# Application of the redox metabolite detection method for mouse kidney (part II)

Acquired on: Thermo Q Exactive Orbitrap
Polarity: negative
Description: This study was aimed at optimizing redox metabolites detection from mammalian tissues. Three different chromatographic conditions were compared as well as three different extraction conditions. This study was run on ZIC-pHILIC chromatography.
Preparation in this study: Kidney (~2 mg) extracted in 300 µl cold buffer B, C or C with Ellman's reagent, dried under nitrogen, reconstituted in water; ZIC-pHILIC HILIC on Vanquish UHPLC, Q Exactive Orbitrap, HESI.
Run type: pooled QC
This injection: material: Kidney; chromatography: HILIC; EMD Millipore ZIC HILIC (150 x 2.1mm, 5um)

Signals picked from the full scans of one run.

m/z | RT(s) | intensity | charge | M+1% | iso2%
156.013 | 433 | 6.5e5 | - | - | -
142.033 | 433 | 4.8e5 | - | - | -
185.969 | 433 | 3.3e5 | - | - | -
230.962 | 433 | 2.2e5 | - | - | -
305.045 | 433 | 1.9e5 | - | - | -
170.046 | 433 | 1.6e5 | - | - | -
124.023 | 433 | 1.6e5 | - | - | -
140.035 | 433 | 1.3e5 | - | - | -
168.030 | 433 | 1.1e5 | - | - | -
200.002 | 433 | 8.9e4 | - | - | -
807.139 | 433 | 8.5e4 | - | - | -
342.558 | 433 | 8.2e4 | - | - | -
155.993 | 434 | 3.2e5 | - | - | -
152.035 | 434 | 1.9e5 | - | - | -
437.087 | 434 | 1.4e5 | - | - | -
895.047 | 434 | 1.0e5 | - | - | -
214.000 | 436 | 1.3e5 | - | - | -
87.131 | 436 | 1.0e5 | - | - | -
110.025 | 436 | 9.2e4 | - | - | -
455.097 | 437 | 2.9e5 | 1 | 23 | -
561.031 | 437 | 1.9e5 | 1 | 25 | 5
806.137 | 437 | 1.8e5 | - | - | -
122.025 | 437 | 1.6e5 | - | - | -
216.051 | 437 | 9.0e4 | - | - | -
87.129 | 437 | 8.4e4 | - | - | -
301.068 | 437 | 8.3e4 | - | - | -
275.002 | 437 | 8.2e4 | - | - | -
117.056 | 437 | 7.7e4 | - | - | -
293.702 | 438 | 7.1e5 | - | - | -
426.938 | 439 | 6.5e5 | - | - | -
169.992 | 439 | 5.9e5 | - | - | -
364.991 | 439 | 4.3e5 | - | - | -
330.047 | 439 | 3.9e5 | 1 | 18 | -
883.125 | 439 | 3.8e5 | 1 | 40 | -
195.571 | 439 | 3.3e5 | - | - | -
122.991 | 439 | 3.0e5 | - | - | -
172.958 | 439 | 2.8e5 | - | - | -
267.073 | 439 | 2.6e5 | - | - | -
111.020 | 439 | 2.3e5 | - | - | -
228.013 | 439 | 2.3e5 | - | - | -
184.961 | 439 | 2.2e5 | - | - | -
305.032 | 439 | 2.0e5 | 1 | 16 | -
277.944 | 439 | 2.0e5 | - | - | -
134.047 | 439 | 1.6e5 | - | - | -
304.981 | 439 | 1.5e5 | - | - | -
684.130 | 439 | 1.0e5 | 1 | 40 | -
414.132 | 439 | 8.8e4 | - | - | -
145.014 | 440 | 5.1e5 | - | - | -
294.036 | 440 | 3.2e5 | - | - | -
227.045 | 440 | 1.5e5 | - | - | -
449.025 | 440 | 1.1e5 | - | - | -
320.043 | 440 | 8.3e4 | - | - | -
219.032 | 442 | 6.4e5 | 1 | 6 | -
297.047 | 442 | 2.4e5 | 1 | 14 | -
366.997 | 442 | 2.2e5 | - | - | -
208.993 | 442 | 2.2e5 | - | - | -
218.036 | 442 | 1.5e5 | - | - | -
114.936 | 442 | 7.9e4 | - | - | -
346.056 | 442 | 7.7e4 | - | - | -
294.368 | 443 | 8.7e4 | - | - | -
254.698 | 443 | 3.2e5 | - | - | -
341.975 | 443 | 2.3e5 | - | - | -
179.056 | 443 | 2.0e5 | - | - | -
300.040 | 443 | 1.4e5 | - | - | -
398.058 | 443 | 1.2e5 | - | - | -
381.031 | 443 | 1.0e5 | - | - | -
107.024 | 443 | 9.4e4 | - | - | -
393.073 | 443 | 9.2e4 | - | - | -
286.970 | 443 | 9.1e4 | - | - | -
196.029 | 443 | 8.5e4 | - | - | -
169.087 | 443 | 7.9e4 | - | - | -
162.041 | 445 | 2.9e5 | - | - | -
149.046 | 445 | 1.5e5 | - | - | -
267.108 | 445 | 8.3e4 | - | - | -
302.136 | 446 | 4.2e5 | 1 | 16 | -
131.046 | 446 | 2.0e5 | - | - | -
202.049 | 446 | 1.9e5 | - | - | -
151.996 | 446 | 1.8e5 | - | - | -
292.544 | 446 | 1.6e5 | - | - | -
265.073 | 446 | 1.5e5 | - | - | -
576.051 | 446 | 1.3e5 | 1 | 27 | -
204.030 | 446 | 1.0e5 | - | - | -
586.097 | 448 | 2.4e5 | 1 | 25 | -
120.070 | 448 | 1.6e5 | - | - | -
323.102 | 448 | 1.5e5 | - | - | -
177.033 | 448 | 1.5e5 | - | - | -
215.093 | 448 | 7.9e4 | - | - | -
151.061 | 449 | 8.4e5 | 1 | 7 | -
88.040 | 449 | 3.0e5 | - | - | -
277.032 | 449 | 2.9e5 | - | - | -
382.063 | 449 | 2.3e5 | - | - | -
233.030 | 449 | 1.7e5 | - | - | -
277.527 | 449 | 1.5e5 | 2 | 30 | -
190.094 | 451 | 4.4e5 | - | - | -
80.917 | 451 | 1.4e5 | - | - | -
364.053 | 451 | 1.3e5 | 1 | 19 | -
303.036 | 451 | 8.3e4 | - | - | -
118.015 | 451 | 7.9e4 | - | - | -
283.068 | 452 | 7.5e5 | 1 | 11 | -
187.109 | 452 | 3.0e5 | - | - | -
341.833 | 452 | 1.8e5 | - | - | -
339.835 | 452 | 1.4e5 | - | - | -
351.074 | 452 | 1.2e5 | 1 | 24 | -
343.831 | 452 | 7.7e4 | - | - | -
261.061 | 454 | 5.8e5 | - | - | -
127.999 | 454 | 1.2e5 | - | - | -
167.852 | 454 | 9.5e4 | - | - | -
273.029 | 454 | 9.2e4 | - | - | -
403.061 | 455 | 1.8e5 | 1 | 17 | -
169.850 | 455 | 1.4e5 | - | - | -
189.052 | 455 | 1.2e5 | - | - | -
175.072 | 455 | 8.7e4 | - | - | -
400.155 | 456 | 7.9e4 | - | - | -
174.013 | 457 | 5.0e5 | 1 | 18 | -
151.997 | 457 | 3.2e5 | - | - | -
281.955 | 457 | 2.5e5 | - | - | -
218.031 | 457 | 2.2e5 | - | - | -
283.953 | 457 | 1.9e5 | - | - | -
302.007 | 457 | 1.4e5 | - | - | -
300.009 | 457 | 1.3e5 | - | - | -
271.960 | 457 | 1.3e5 | - | - | -
185.082 | 457 | 1.2e5 | - | - | -
386.035 | 457 | 9.1e4 | - | - | -
198.954 | 457 | 9.0e4 | - | - | -
347.135 | 457 | 8.8e4 | - | - | -
226.938 | 457 | 7.6e4 | - | - | -
254.933 | 457 | 7.5e4 | - | - | -
325.998 | 458 | 1.2e5 | - | - | -
395.995 | 458 | 4.7e5 | 1 | 12 | 11
80.917 | 458 | 3.3e5 | - | - | -
269.962 | 458 | 1.4e5 | - | - | -
217.119 | 458 | 1.3e5 | - | - | -
172.025 | 458 | 1.2e5 | - | - | -
323.079 | 458 | 1.2e5 | - | - | -
252.935 | 458 | 7.9e4 | - | - | -
289.104 | 460 | 1.1e5 | - | - | -
159.066 | 460 | 8.9e4 | - | - | -
216.099 | 460 | 7.9e4 | - | - | -
78.919 | 461 | 3.5e5 | - | - | -
103.999 | 461 | 2.2e5 | - | - | -
287.052 | 461 | 1.9e5 | - | - | -
185.007 | 461 | 1.7e5 | - | - | -
344.976 | 461 | 1.6e5 | 1 | 20 | -
295.885 | 461 | 1.3e5 | - | - | -
131.018 | 461 | 1.3e5 | - | - | -
140.919 | 461 | 1.3e5 | - | - | -
376.018 | 461 | 1.1e5 | - | - | -
125.900 | 461 | 1.1e5 | - | - | -
141.092 | 461 | 9.5e4 | - | - | -
171.030 | 461 | 8.7e4 | - | - | -
231.023 | 461 | 8.1e4 | - | - | -
88.004 | 463 | 8.8e5 | - | - | -
123.902 | 463 | 3.5e5 | - | - | -
141.067 | 463 | 2.2e5 | - | - | -
366.062 | 463 | 1.6e5 | - | - | -
362.054 | 463 | 1.2e5 | - | - | -
142.917 | 463 | 1.1e5 | - | - | -
359.024 | 463 | 1.1e5 | - | - | -
240.051 | 463 | 1.0e5 | - | - | -
178.815 | 463 | 9.6e4 | - | - | -
297.883 | 463 | 9.6e4 | - | - | -
336.990 | 463 | 8.3e4 | - | - | -
277.086 | 464 | 2.9e5 | 1 | 14 | -
560.027 | 464 | 9.8e4 | - | - | -
359.048 | 464 | 4.6e5 | - | - | -
163.018 | 464 | 2.8e5 | - | - | -
175.061 | 464 | 1.8e5 | - | - | -
285.017 | 464 | 1.6e5 | - | - | -
542.040 | 464 | 8.1e4 | - | - | -
362.987 | 465 | 1.9e5 | - | - | -
159.078 | 465 | 1.5e5 | - | - | -
381.049 | 465 | 9.9e4 | - | - | -
332.147 | 465 | 9.5e4 | - | - | -
377.034 | 465 | 7.9e4 | - | - | -
363.038 | 467 | 4.8e5 | 1 | 10 | -
266.998 | 467 | 4.0e5 | - | - | -
220.983 | 467 | 3.5e5 | - | - | -
265.011 | 467 | 3.4e5 | - | - | -
256.059 | 467 | 2.9e5 | - | - | -
353.036 | 467 | 2.2e5 | 1 | 14 | -
247.994 | 467 | 1.4e5 | - | - | -
345.027 | 467 | 1.4e5 | - | - | -
362.042 | 467 | 1.4e5 | - | - | -
377.059 | 467 | 1.3e5 | - | - | -
266.002 | 467 | 1.0e5 | - | - | -
337.049 | 467 | 9.6e4 | - | - | -
350.043 | 467 | 9.2e4 | - | - | -
224.083 | 467 | 9.0e4 | - | - | -
354.068 | 467 | 9.0e4 | - | - | -
189.021 | 467 | 8.7e4 | - | - | -
103.040 | 467 | 7.8e4 | - | - | -
376.008 | 468 | 6.2e5 | 1 | 18 | 7
226.012 | 468 | 3.4e5 | - | - | -
400.110 | 468 | 1.8e5 | - | - | -
373.063 | 468 | 1.6e5 | - | - | -
136.863 | 468 | 1.3e5 | - | - | -
126.010 | 468 | 1.1e5 | - | - | -
133.087 | 468 | 1.0e5 | - | - | -
111.020 | 468 | 8.9e4 | - | - | -
246.110 | 468 | 8.6e4 | - | - | -
96.985 | 468 | 8.2e4 | - | - | -
349.039 | 470 | 6.4e5 | - | - | -
142.999 | 470 | 5.3e5 | - | - | -
384.115 | 470 | 4.1e5 | 1 | 21 | -
132.868 | 470 | 3.9e5 | - | - | -
160.991 | 470 | 2.7e5 | - | - | -
284.025 | 470 | 2.2e5 | - | - | -
222.981 | 470 | 1.5e5 | - | - | -
182.028 | 470 | 1.5e5 | - | - | -
272.054 | 470 | 1.3e5 | - | - | -
365.084 | 470 | 1.3e5 | - | - | -
94.993 | 470 | 8.3e4 | - | - | -
261.150 | 471 | 2.4e5 | - | - | -
116.035 | 471 | 1.8e5 | - | - | -
488.162 | 471 | 1.5e5 | - | - | -
228.009 | 471 | 1.2e5 | - | - | -
242.115 | 471 | 1.1e5 | - | - | -
370.103 | 471 | 1.1e5 | - | - | -
224.083 | 471 | 9.1e4 | - | - | -
328.060 | 473 | 3.7e5 | 1 | 26 | -
337.058 | 473 | 4.6e5 | - | - | -
324.130 | 473 | 3.9e5 | - | - | -
249.034 | 473 | 2.9e5 | - | - | -
210.983 | 473 | 2.4e5 | - | - | -
288.145 | 473 | 1.7e5 | 1 | 6 | -
94.925 | 473 | 1.2e5 | - | - | -
141.017 | 473 | 1.1e5 | - | - | -
168.018 | 473 | 1.0e5 | - | - | -
336.062 | 474 | 1.2e5 | - | - | -
369.099 | 474 | 8.6e5 | - | - | -
201.052 | 474 | 3.5e5 | - | - | -
303.058 | 474 | 3.0e5 | 1 | 3 | -
369.014 | 474 | 2.5e5 | - | - | -
255.032 | 474 | 2.4e5 | - | - | -
329.073 | 474 | 2.1e5 | - | - | -
321.044 | 474 | 1.9e5 | - | - | -
197.078 | 474 | 1.8e5 | - | - | -
262.130 | 474 | 1.4e5 | - | - | -
199.805 | 474 | 1.3e5 | - | - | -
92.928 | 474 | 1.3e5 | - | - | -
246.057 | 474 | 1.2e5 | - | - | -
274.051 | 474 | 7.7e4 | - | - | -
503.005 | 475 | 1.1e5 | 1 | 11 | -
535.117 | 476 | 1.7e5 | - | - | -
105.008 | 476 | 1.3e5 | - | - | -
74.962 | 476 | 1.3e5 | - | - | -
148.033 | 476 | 9.9e4 | - | - | -
642.130 | 476 | 9.7e4 | - | - | -
333.069 | 476 | 9.2e4 | - | - | -
319.140 | 476 | 8.2e4 | - | - | -
239.060 | 476 | 7.9e4 | - | - | -
341.019 | 477 | 3.7e5 | - | - | -
135.024 | 477 | 6.1e5 | - | - | -
104.007 | 477 | 3.9e5 | - | - | -
160.098 | 477 | 3.1e5 | - | - | -
158.119 | 477 | 3.1e5 | - | - | -
343.052 | 477 | 2.7e5 | - | - | -
93.035 | 477 | 2.0e5 | - | - | -
554.069 | 477 | 8.1e4 | - | - | -
403.556 | 478 | 6.8e5 | 2 | 32 | -
299.062 | 479 | 6.2e5 | 1 | 10 | -
254.698 | 479 | 5.6e5 | - | - | -
296.135 | 479 | 4.4e5 | 1 | 23 | -
281.058 | 479 | 2.7e5 | - | - | -
197.808 | 479 | 2.7e5 | - | - | -
197.977 | 479 | 1.9e5 | - | - | -
220.119 | 479 | 1.8e5 | - | - | -
414.540 | 479 | 1.6e5 | - | - | -
317.032 | 479 | 1.3e5 | - | - | -
161.026 | 479 | 1.3e5 | - | - | -
242.115 | 479 | 1.2e5 | - | - | -
357.068 | 479 | 1.1e5 | - | - | -
325.134 | 479 | 1.0e5 | - | - | -
257.114 | 479 | 1.0e5 | - | - | -
263.058 | 479 | 8.3e4 | - | - | -
486.021 | 479 | 8.0e4 | - | - | -
344.977 | 479 | 7.5e4 | - | - | -
478.096 | 480 | 9.3e5 | - | - | -
75.009 | 480 | 9.0e5 | - | - | -
198.072 | 480 | 6.3e5 | - | - | -
226.000 | 480 | 4.2e5 | - | - | -
808.123 | 480 | 3.5e5 | - | - | -
287.125 | 480 | 2.3e5 | - | - | -
316.966 | 480 | 1.8e5 | - | - | -
480.091 | 480 | 1.4e5 | - | - | -
185.965 | 480 | 1.4e5 | - | - | -
332.125 | 480 | 1.2e5 | - | - | -
255.364 | 480 | 1.0e5 | - | - | -
229.997 | 480 | 8.6e4 | - | - | -
481.023 | 482 | 3.9e5 | - | - | -
192.988 | 482 | 3.8e5 | - | - | -
342.151 | 482 | 1.3e5 | - | - | -
257.981 | 482 | 1.0e5 | - | - | -
418.996 | 482 | 9.1e4 | - | - | -
425.076 | 482 | 8.0e4 | - | - | -
344.036 | 482 | 8.0e4 | - | - | -
295.885 | 482 | 7.6e4 | - | - | -
123.999 | 483 | 6.1e5 | - | - | -
114.476 | 483 | 3.5e5 | - | - | -
245.114 | 483 | 3.3e5 | 1 | 19 | -
485.019 | 483 | 3.3e5 | - | - | -
479.100 | 483 | 2.5e5 | - | - | -
500.078 | 483 | 2.5e5 | - | - | -
126.968 | 483 | 2.2e5 | - | - | -
108.992 | 483 | 1.8e5 | - | - | -
353.054 | 483 | 1.6e5 | - | - | -
340.969 | 483 | 1.5e5 | - | - | -
79.249 | 483 | 1.3e5 | - | - | -
448.022 | 483 | 1.1e5 | - | - | -
476.117 | 483 | 1.1e5 | - | - | -
385.110 | 483 | 1.0e5 | - | - | -
357.031 | 483 | 9.5e4 | - | - | -
314.026 | 483 | 8.9e4 | - | - | -
491.007 | 483 | 8.8e4 | - | - | -
250.145 | 483 | 7.8e4 | - | - | -
368.158 | 484 | 1.8e5 | - | - | -
229.959 | 485 | 8.3e5 | 1 | 15 | -
173.093 | 485 | 8.1e5 | - | - | -
208.986 | 485 | 5.7e5 | - | - | -
166.044 | 485 | 4.1e5 | - | - | -
308.067 | 485 | 3.2e5 | - | - | -
117.997 | 485 | 2.7e5 | - | - | -
186.957 | 485 | 2.4e5 | - | - | -
157.992 | 485 | 2.2e5 | - | - | -
140.984 | 485 | 2.0e5 | - | - | -
238.007 | 485 | 1.8e5 | - | - | -
301.105 | 485 | 1.6e5 | - | - | -
396.932 | 485 | 1.3e5 | - | - | -
381.981 | 485 | 1.2e5 | - | - | -
496.992 | 485 | 1.2e5 | - | - | -
391.001 | 485 | 1.2e5 | - | - | -
658.969 | 485 | 1.1e5 | - | - | -
419.091 | 485 | 1.1e5 | - | - | -
250.980 | 485 | 1.0e5 | - | - | -
326.073 | 485 | 9.7e4 | - | - | -
379.120 | 485 | 9.6e4 | - | - | -
352.069 | 485 | 8.9e4 | - | - | -
659.974 | 485 | 8.4e4 | - | - | -
224.083 | 485 | 8.4e4 | - | - | -
672.944 | 485 | 8.3e4 | - | - | -
320.998 | 486 | 4.6e5 | - | - | -
320.983 | 486 | 1.6e5 | - | - | -
313.024 | 486 | 7.6e5 | - | - | -
108.004 | 486 | 3.9e5 | - | - | -
246.046 | 486 | 2.4e5 | - | - | -
311.062 | 486 | 2.4e5 | - | - | -
475.010 | 486 | 2.2e5 | - | - | -
293.049 | 486 | 1.9e5 | - | - | -
692.014 | 486 | 1.5e5 | - | - | -
564.046 | 486 | 1.2e5 | - | - | -
354.947 | 486 | 1.2e5 | - | - | -
253.093 | 486 | 1.1e5 | - | - | -
389.066 | 486 | 1.0e5 | - | - | -
332.147 | 486 | 9.1e4 | - | - | -
259.130 | 486 | 9.1e4 | - | - | -
75.009 | 487 | 8.5e5 | - | - | -
319.990 | 487 | 7.7e5 | - | - | -
138.968 | 487 | 6.5e5 | - | - | -
154.963 | 487 | 5.7e5 | - | - | -
182.988 | 487 | 4.6e5 | - | - | -
341.147 | 487 | 4.2e5 | - | - | -
111.009 | 487 | 3.7e5 | - | - | -
145.020 | 487 | 3.1e5 | - | - | -
182.010 | 487 | 2.9e5 | - | - | -
157.012 | 487 | 2.6e5 | - | - | -
107.999 | 487 | 2.4e5 | - | - | -
213.982 | 487 | 2.2e5 | - | - | -
228.951 | 487 | 2.0e5 | - | - | -
216.993 | 487 | 1.9e5 | - | - | -
99.045 | 487 | 1.5e5 | - | - | -
257.078 | 487 | 1.1e5 | - | - | -
679.960 | 487 | 1.0e5 | - | - | -
323.008 | 487 | 9.1e4 | - | - | -
303.033 | 487 | 8.7e4 | - | - | -
316.976 | 489 | 1.5e5 | - | - | -
157.037 | 489 | 7.2e5 | - | - | -
656.973 | 489 | 6.7e5 | 1 | 22 | -
76.970 | 489 | 5.7e5 | - | - | -
563.043 | 489 | 5.7e5 | - | - | -
509.018 | 489 | 5.5e5 | 1 | 24 | -
239.004 | 489 | 5.4e5 | - | - | -
315.057 | 489 | 4.8e5 | - | - | -
135.037 | 489 | 3.4e5 | - | - | -
320.092 | 489 | 2.3e5 | - | - | -
155.993 | 489 | 2.2e5 | - | - | -
198.986 | 489 | 2.0e5 | - | - | -
317.016 | 489 | 1.9e5 | - | - | -
297.047 | 489 | 1.8e5 | 1 | 5 | -
145.051 | 489 | 1.4e5 | - | - | -
334.992 | 489 | 1.2e5 | - | - | -
110.991 | 489 | 1.2e5 | - | - | -
372.911 | 489 | 1.2e5 | - | - | -
458.034 | 489 | 1.1e5 | - | - | -
247.047 | 489 | 1.1e5 | - | - | -
507.002 | 489 | 1.1e5 | - | - | -
231.954 | 489 | 1.0e5 | - | - | -
227.002 | 489 | 1.0e5 | - | - | -
461.014 | 489 | 1.0e5 | - | - | -
223.029 | 489 | 9.1e4 | - | - | -
135.071 | 489 | 9.0e4 | - | - | -
